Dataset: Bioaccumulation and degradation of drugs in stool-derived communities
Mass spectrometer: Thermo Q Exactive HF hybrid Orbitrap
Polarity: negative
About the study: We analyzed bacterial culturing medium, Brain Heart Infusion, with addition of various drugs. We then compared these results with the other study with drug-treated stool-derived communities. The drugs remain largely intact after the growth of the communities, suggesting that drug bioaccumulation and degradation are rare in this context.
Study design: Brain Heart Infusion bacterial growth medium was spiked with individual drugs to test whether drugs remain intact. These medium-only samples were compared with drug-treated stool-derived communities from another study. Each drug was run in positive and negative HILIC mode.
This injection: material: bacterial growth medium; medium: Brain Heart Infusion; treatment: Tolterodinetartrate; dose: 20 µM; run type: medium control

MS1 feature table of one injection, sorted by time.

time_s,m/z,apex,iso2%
66,112.963,2.0e5,-
66,143.034,1.8e5,-
66,504.160,1.7e5,-
66,162.839,1.6e5,-
66,428.167,1.4e5,-
66,519.159,7.5e5,-
66,202.108,7.0e5,-
66,472.188,2.4e5,-
66,566.284,2.1e5,-
66,295.053,2.1e5,-
66,181.071,1.7e5,-
66,290.082,1.4e5,-
66,401.204,1.3e5,-
66,509.169,1.3e5,-
67,487.187,1.2e6,-
67,148.062,8.6e5,-
67,212.104,6.4e5,-
67,206.013,2.8e5,-
67,317.135,1.7e5,-
67,367.112,1.6e5,-
67,89.028,1.3e5,-
67,458.215,1.3e5,-
67,146.027,1.3e5,-
68,455.215,1.3e6,-
68,101.024,7.8e5,-
68,179.038,3.8e5,-
68,475.182,2.1e5,-
68,430.183,1.3e5,-
68,285.146,1.3e5,-
68,147.029,1.3e6,-
68,290.034,3.8e5,-
68,350.148,1.5e5,-
68,439.257,1.3e5,-
68,240.046,1.3e5,-
68,265.068,1.3e5,-
68,174.077,1.4e6,-
68,82.953,6.5e5,-
68,228.100,2.5e5,-
68,186.077,2.3e5,-
68,248.078,2.3e5,-
68,201.051,2.3e5,-
68,167.082,1.8e5,-
68,279.018,1.4e5,-
68,197.012,1.2e5,-
69,168.066,1.3e6,-
69,230.067,5.2e5,-
69,327.029,3.0e5,-
69,238.049,2.9e5,-
69,196.072,2.7e5,-
69,316.065,2.6e5,-
69,263.081,2.5e5,-
69,273.146,2.1e5,-
69,161.026,1.6e5,-
69,424.150,1.6e5,-
69,138.055,1.5e5,-
69,371.055,1.2e5,-
69,325.141,1.2e5,-
69,568.299,1.5e5,-
69,126.055,1.4e5,-
70,169.061,1.7e5,-
70,211.072,1.3e6,-
70,175.061,6.4e5,-
70,376.165,6.1e5,31
70,203.997,5.4e5,-
70,182.093,3.8e5,-
70,403.184,2.4e5,-
70,296.125,2.1e5,-
70,157.011,1.8e5,-
70,210.088,1.5e5,-
71,314.115,1.3e5,-
71,310.097,2.9e5,-
71,269.115,2.3e5,-
71,199.072,1.3e5,-
72,213.124,7.0e5,-
72,226.120,4.5e5,-
72,258.092,3.5e5,-
72,326.111,2.0e5,-
72,364.152,1.7e5,-
72,171.946,3.0e5,-
72,227.169,1.7e5,-
73,80.916,8.8e5,-
73,164.035,1.7e5,-
73,389.147,1.2e5,-
73,78.918,1.1e6,-
73,204.041,1.0e6,-
73,335.092,2.6e5,-
73,185.056,1.6e5,-
73,229.083,1.6e5,-
73,160.051,1.5e5,-
73,231.044,1.2e5,-
73,299.115,1.3e6,-
73,113.024,2.9e5,-
73,454.181,2.0e5,-
73,362.111,1.4e5,-
74,149.045,4.8e5,-
74,223.072,1.3e5,-
74,185.022,1.3e5,-
74,195.051,2.7e5,-
74,239.077,1.5e5,-
75,345.121,6.2e5,-
75,354.046,2.1e5,-
75,527.227,2.0e5,-
75,502.231,1.9e5,-
75,230.970,1.6e5,-
75,208.786,1.5e5,-
75,320.125,5.8e5,-
75,311.044,2.7e5,-
75,131.034,2.4e5,-
75,356.044,2.4e5,-
75,228.972,1.6e5,-
75,116.920,1.3e5,-
76,183.113,5.1e5,-
76,226.986,3.0e5,-
76,333.083,1.8e5,-
76,259.055,1.7e5,-
76,257.114,5.5e5,-
76,435.189,3.6e5,-
76,224.988,3.1e5,-
76,300.119,2.3e5,-
76,317.007,1.3e5,-
76,227.114,1.3e5,-
76,287.004,7.6e5,82
76,309.028,2.8e5,-
76,373.173,2.6e5,-
76,276.120,2.5e5,-
76,338.136,1.6e5,-
76,405.178,1.6e5,-
76,430.174,1.5e5,-
76,280.104,1.4e5,-
76,227.117,1.4e5,-
76,229.976,1.4e5,-
76,346.124,1.2e5,-
77,314.172,5.9e5,-
77,309.046,2.5e5,-
77,198.038,2.1e5,-
77,321.071,1.7e5,-
77,239.140,1.4e5,-
77,270.073,1.3e5,-
77,379.041,6.0e5,-
77,381.039,5.1e5,-
77,182.045,5.0e5,-
77,358.162,3.0e5,-
77,261.109,1.6e5,-
77,450.189,1.6e5,-
78,396.096,4.2e5,-
78,307.030,2.6e5,-
78,140.985,2.4e5,-
78,275.981,1.6e5,-
78,222.765,1.5e5,-
78,452.086,1.4e5,-
78,257.024,1.2e5,-
78,144.923,6.6e5,-
78,61.987,6.6e5,-
78,130.022,4.9e5,-
78,130.056,1.8e5,-
78,373.607,1.4e5,-
78,130.077,5.5e5,-
78,380.146,4.2e5,-
78,130.045,2.0e5,-
78,227.038,1.8e5,-
78,204.791,1.8e5,-
78,377.603,1.5e5,-
78,241.758,1.4e5,-
78,301.769,1.4e5,-
79,294.689,5.6e5,-
79,394.099,4.3e5,-
79,252.737,3.5e5,-
79,197.093,3.3e5,-
79,206.789,3.2e5,-
79,331.655,1.7e5,-
79,182.824,1.4e5,-
79,339.120,1.4e5,-
79,331.012,4.6e5,-
79,423.116,2.9e5,-
79,248.741,2.4e5,-
80,171.041,6.1e5,-
80,296.687,5.1e5,-
80,329.014,4.9e5,-
80,250.739,4.7e5,-
80,250.091,4.1e5,-
80,298.684,2.3e5,-
80,292.691,2.1e5,-
80,251.023,2.0e5,-
80,285.708,1.9e5,-
80,335.110,1.9e5,-
80,329.658,1.8e5,-
80,375.605,1.8e5,-
80,215.067,1.4e5,-
80,341.136,1.4e5,-
80,285.976,5.5e5,-
80,297.028,2.5e5,-
80,287.705,2.1e5,-
80,444.181,1.8e5,-
80,290.136,1.3e5,-
81,283.978,6.0e5,-
81,204.051,5.2e5,-
81,196.061,1.8e5,-
81,287.014,1.3e5,-
81,268.019,1.3e5,-
81,219.077,7.7e5,-
81,241.002,5.8e5,-
81,250.057,4.9e5,-
81,259.102,2.8e5,-
81,432.163,2.6e5,-
81,289.012,2.1e5,-
81,189.096,1.8e5,-
81,505.168,1.6e5,-
81,138.019,1.5e5,-
81,341.016,1.5e5,-
81,283.996,1.4e5,-
81,239.004,5.7e5,-
81,477.199,4.6e5,-
81,387.189,3.9e5,-
81,199.108,3.5e5,-
81,356.147,2.3e5,-
81,507.165,1.6e5,-
81,474.246,1.5e5,-
81,283.103,1.5e5,-
81,468.114,1.3e5,-
82,243.099,1.1e6,-
82,177.040,5.5e5,-
82,305.015,2.3e5,-
82,307.012,2.3e5,-
82,361.162,2.2e5,-
82,100.933,1.2e6,-
82,61.987,6.3e5,-
82,475.183,4.9e5,-
82,114.019,4.5e5,-
82,325.013,3.5e5,-
82,385.173,3.1e5,-
82,273.071,2.7e5,-
82,452.187,2.4e5,-
82,255.026,1.9e5,-
82,383.146,1.9e5,-
82,395.146,1.8e5,-
82,287.994,1.7e5,-
82,353.024,1.3e5,-
82,409.173,1.3e5,-
82,214.975,1.3e5,-
83,453.200,7.0e5,-
83,489.200,2.9e5,-
83,247.044,2.7e5,-
83,215.973,2.5e5,-
83,293.076,2.4e5,-
83,511.183,2.1e5,-
83,165.066,2.0e5,-
83,287.062,1.5e5,-
83,190.050,1.3e5,-
83,421.173,1.3e5,-
83,222.974,4.7e5,-
83,142.050,3.0e5,-
83,430.147,3.0e5,-
83,226.085,1.8e5,-
83,89.039,1.4e5,-
84,451.184,1.1e6,-
84,115.920,1.0e6,-
84,135.054,5.5e5,-
84,293.136,5.3e5,-
84,285.065,3.1e5,-
84,406.162,2.7e5,-
84,257.078,2.5e5,-
84,71.013,2.0e5,-
84,270.060,1.7e5,-
84,158.050,1.6e5,-
84,323.014,1.5e5,-
84,353.136,1.4e5,-
84,133.022,1.2e6,-
84,487.184,3.4e5,-
84,202.018,3.3e5,-
84,436.184,3.1e5,-
84,262.039,2.8e5,-
84,316.151,2.6e5,-
84,426.244,2.5e5,-
84,384.178,1.7e5,-
84,427.184,1.4e5,-
84,438.200,1.3e5,-
84,273.979,1.3e5,-
84,132.620,1.3e5,-
84,382.162,6.5e5,-
84,159.046,5.3e5,-
84,133.044,5.1e5,-
84,313.141,3.5e5,-
84,367.162,3.0e5,-
84,338.109,2.9e5,-
84,181.098,2.8e5,-
84,359.146,2.8e5,-
84,388.188,2.4e5,-
84,96.008,2.3e5,-
84,358.199,1.6e5,-
84,361.126,1.6e5,-
84,242.025,1.5e5,-
84,260.114,1.5e5,-
84,355.021,1.4e5,-
84,263.062,1.3e5,-
84,393.037,1.2e5,-
84,301.997,1.2e5,-
85,314.115,1.2e6,-
85,411.225,6.9e5,-
85,133.045,5.7e5,-
85,267.109,5.0e5,-
85,201.088,4.9e5,-
85,225.148,4.6e5,-
85,167.001,3.3e5,-
85,332.021,3.2e5,-
85,240.028,3.2e5,-
85,270.099,3.0e5,-
85,290.125,2.7e5,-
85,257.097,2.3e5,-
85,336.130,1.9e5,-
85,248.078,1.5e5,-
85,321.018,1.5e5,-
85,99.044,1.4e5,-
85,275.095,1.4e5,-
85,306.120,1.3e5,-
85,133.056,3.5e5,-
85,113.008,1.5e5,-
85,98.938,1.3e5,-
86,246.065,2.4e5,-
86,133.042,2.1e5,-
86,182.057,1.9e5,-
86,224.054,1.3e5,-
86,301.012,1.3e5,-
86,157.061,1.8e5,-
86,391.136,1.5e5,-
86,189.040,1.4e5,-
86,472.184,1.2e5,-
86,216.051,2.4e5,-
86,199.061,2.1e5,-
86,274.130,1.9e5,-
86,293.055,1.7e5,-
86,289.039,1.4e5,-
87,113.035,5.5e5,-
87,303.083,2.2e5,-
87,133.077,1.0e6,-
87,156.101,4.6e5,-
87,202.072,2.9e5,-
87,198.077,1.8e5,-
87,126.066,1.6e5,-
87,238.072,1.3e5,-
88,263.071,1.3e6,-
88,125.046,1.0e6,-
88,246.088,5.4e5,-
88,369.130,3.3e5,-
88,218.026,2.2e5,-
88,203.082,2.1e5,-
88,213.088,2.0e5,-
88,183.041,1.5e5,-
88,201.038,1.3e5,-
88,182.996,5.8e5,-
88,298.105,2.3e5,-
88,259.094,2.1e5,-
88,256.838,2.0e5,-
88,235.926,1.7e5,-
89,133.023,7.5e5,-
89,346.115,5.3e5,-
89,156.032,2.6e5,-
89,232.975,2.1e5,-
89,339.123,1.8e5,-
89,410.160,1.3e5,-
89,248.033,5.7e5,-
89,316.107,4.5e5,-
89,179.034,2.0e5,-
89,153.066,1.7e5,-
89,248.024,4.0e5,-
89,258.062,3.7e5,-
89,300.073,2.4e5,-
89,250.030,1.9e5,-
89,204.993,1.3e5,-
90,326.049,4.1e5,-
90,152.035,2.5e5,-
90,325.184,1.5e5,-
90,275.052,1.4e5,-
90,454.183,4.6e5,-
90,311.169,1.5e5,-
90,137.035,1.2e5,-
91,196.072,5.2e5,-
91,310.120,4.0e5,-
91,333.083,3.0e5,-
91,296.042,1.6e5,-
91,200.056,3.3e5,-
91,176.082,2.7e5,-
91,398.193,1.7e5,-
91,86.993,1.5e5,-
91,305.216,1.3e5,-
92,119.034,1.3e6,-
92,270.066,4.5e5,-
92,245.045,2.0e5,-
92,264.088,1.8e5,-
92,277.184,2.5e5,-
92,232.939,1.7e5,-
92,430.220,1.6e5,-
92,362.092,1.5e5,-
92,460.230,1.4e5,-
92,189.033,9.9e5,-
92,133.056,1.8e5,-
92,155.045,1.6e5,-
93,424.176,8.3e5,-
93,113.008,2.3e5,-
93,500.225,2.0e5,-
93,342.027,1.6e5,-
